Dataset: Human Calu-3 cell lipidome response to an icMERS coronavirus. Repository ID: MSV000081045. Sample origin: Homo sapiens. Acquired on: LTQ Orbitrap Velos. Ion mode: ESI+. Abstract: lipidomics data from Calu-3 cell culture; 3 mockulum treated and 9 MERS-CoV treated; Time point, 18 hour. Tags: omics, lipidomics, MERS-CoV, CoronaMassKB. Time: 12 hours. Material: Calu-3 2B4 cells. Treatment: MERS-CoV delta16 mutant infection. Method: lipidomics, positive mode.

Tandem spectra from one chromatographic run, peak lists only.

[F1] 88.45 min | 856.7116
```
184.0622[100]
797.7462[56]
838.8672[36]
796.9069[30]
600.5913[26]
771.9033[15]
814.8499[13]
798.7020[11]
599.5469[10]
795.0930[9]
```

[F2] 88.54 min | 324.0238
```
264.0509[100]
264.9790[96]
306.2322[78]
305.2668[28]
266.0728[24]
267.0908[17]
239.0644[16]
307.1833[9]
181.0629[7]
279.1644[7]
```

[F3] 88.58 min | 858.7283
```
183.9550[100]
840.7253[19]
798.5567[8]
841.5981[7]
784.7673[6]
594.6013[5]
774.4663[5]
801.0880[5]
605.8005[4]
603.0519[4]
```

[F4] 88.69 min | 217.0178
```
199.1474[100]
155.0157[90]
173.0960[81]
157.0407[54]
200.0540[28]
175.0739[10]
157.9013[10]
188.0607[8]
129.0370[7]
115.1108[6]
```

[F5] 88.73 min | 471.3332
```
453.3002[100]
413.1109[62]
387.1766[47]
386.1028[45]
383.2428[43]
411.2436[38]
389.1020[34]
329.2631[32]
270.2675[29]
454.3358[25]
```

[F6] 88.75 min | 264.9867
```
222.9767[100]
264.9867[86]
223.9779[77]
224.9787[24]
247.2419[7]
221.9925[6]
```

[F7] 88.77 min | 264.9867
```
247.1963[100]
205.1632[9]
151.1794[6]
191.1740[6]
206.9616[6]
219.1449[6]
153.0953[6]
223.2642[6]
229.2549[5]
81.0975[5]
```

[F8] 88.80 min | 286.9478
```
104.9920[100]
177.0673[34]
207.9646[3]
```

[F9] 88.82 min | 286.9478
```
104.9323[100]
269.1721[46]
177.0656[28]
205.0373[18]
229.0871[15]
245.2360[13]
155.0455[10]
244.2211[9]
227.0731[8]
139.1358[8]
```

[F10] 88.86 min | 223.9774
```
206.1333[100]
124.0891[71]
110.0470[62]
182.0502[51]
164.0750[47]
116.0338[43]
147.9963[41]
138.9991[34]
167.0054[31]
149.1539[29]
```

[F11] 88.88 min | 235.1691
```
193.0023[100]
217.1633[49]
179.1298[21]
175.1943[13]
177.0753[11]
194.0064[7]
189.2101[6]
97.1164[6]
218.1048[6]
176.0614[5]
```

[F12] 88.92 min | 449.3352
```
431.4434[100]
291.2017[39]
290.0891[36]
141.0611[36]
389.1188[33]
309.2988[29]
432.3352[26]
142.0862[24]
391.2230[21]
143.1083[11]
```

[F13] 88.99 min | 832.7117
```
184.0027[100]
355.1468[57]
814.9802[31]
815.8539[19]
773.6742[15]
281.2418[15]
772.6265[10]
356.0768[8]
503.1891[7]
789.7712[6]
```

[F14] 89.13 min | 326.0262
```
266.9891[100]
224.9786[75]
266.0052[36]
223.9780[7]
222.9934[4]
```

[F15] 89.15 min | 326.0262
```
265.9492[100]
266.9379[47]
308.1808[31]
309.2325[19]
307.2764[13]
267.9873[6]
284.1643[6]
289.1244[5]
213.1280[5]
280.1791[4]
```

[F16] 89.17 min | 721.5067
```
703.5269[100]
661.5413[43]
663.5004[36]
183.9883[29]
636.1140[29]
685.5029[24]
675.7693[21]
637.1436[19]
704.3268[18]
705.0180[16]
```

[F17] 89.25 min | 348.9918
```
331.3890[100]
313.3234[28]
267.1613[27]
289.2336[23]
247.0355[21]
321.3488[20]
261.0926[19]
137.1712[18]
332.3703[14]
291.1448[14]
```

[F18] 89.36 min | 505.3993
```
487.4303[100]
496.7668[69]
488.4075[37]
423.0567[29]
447.1521[24]
497.5023[23]
445.3145[22]
420.3633[18]
446.2420[14]
421.2220[14]
```

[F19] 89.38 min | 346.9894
```
329.2911[100]
287.1458[45]
285.2958[33]
187.0854[20]
259.2185[17]
265.0375[16]
330.3803[16]
261.9629[16]
289.1338[15]
332.3642[14]
```

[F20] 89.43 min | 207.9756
```
207.9757[100]
166.0869[4]
190.1221[2]
151.1246[2]
148.1127[2]
164.0748[1]
91.8583[1]
```

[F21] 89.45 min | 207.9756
```
191.0323[100]
166.1379[98]
190.0926[63]
180.1897[62]
148.0016[45]
151.0440[37]
164.9985[33]
116.0701[26]
108.0313[14]
163.1938[13]
```

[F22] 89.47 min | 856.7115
```
184.0012[100]
797.8004[88]
838.8995[51]
796.8004[41]
599.6132[31]
574.6126[25]
769.3588[25]
600.6508[19]
771.6161[18]
798.7735[15]
```

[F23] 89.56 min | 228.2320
```
228.2346[100]
210.1342[36]
210.9972[21]
128.0887[18]
186.0811[17]
167.9809[12]
170.0781[8]
192.1569[5]
200.1594[5]
172.0091[4]
```

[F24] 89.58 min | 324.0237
```
306.3095[100]
265.0054[84]
264.0521[74]
266.0277[34]
307.2300[28]
238.8930[26]
267.1949[10]
289.1616[9]
263.1263[8]
282.1359[8]
```

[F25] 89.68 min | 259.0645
```
241.1449[100]
216.9906[88]
242.1619[77]
223.1946[43]
156.9755[34]
185.2009[32]
199.2400[24]
215.2336[23]
189.1992[22]
200.1542[19]
```

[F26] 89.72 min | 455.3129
```
455.3137[100]
437.2830[10]
395.2567[5]
438.2033[4]
372.9940[4]
371.1599[3]
367.3547[3]
397.2052[2]
447.0543[2]
325.1168[2]
```

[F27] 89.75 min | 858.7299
```
183.9503[100]
840.8734[17]
800.4865[12]
798.6968[8]
799.5689[7]
841.8427[6]
594.5600[5]
574.9877[4]
184.8035[4]
474.4637[3]
```

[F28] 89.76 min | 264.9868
```
222.9767[100]
264.9867[85]
223.9779[77]
224.9787[23]
221.9921[6]
247.2421[6]
```

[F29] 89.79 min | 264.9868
```
247.1966[100]
134.9863[6]
137.0664[6]
149.0348[6]
181.1330[5]
111.0814[5]
248.0873[4]
205.1224[4]
165.1255[4]
191.1100[4]
```

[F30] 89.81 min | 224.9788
```
207.1216[100]
179.1098[20]
124.1615[14]
197.1467[13]
183.0459[11]
151.1778[11]
149.0888[9]
111.0691[9]
165.1124[8]
183.9975[7]
```
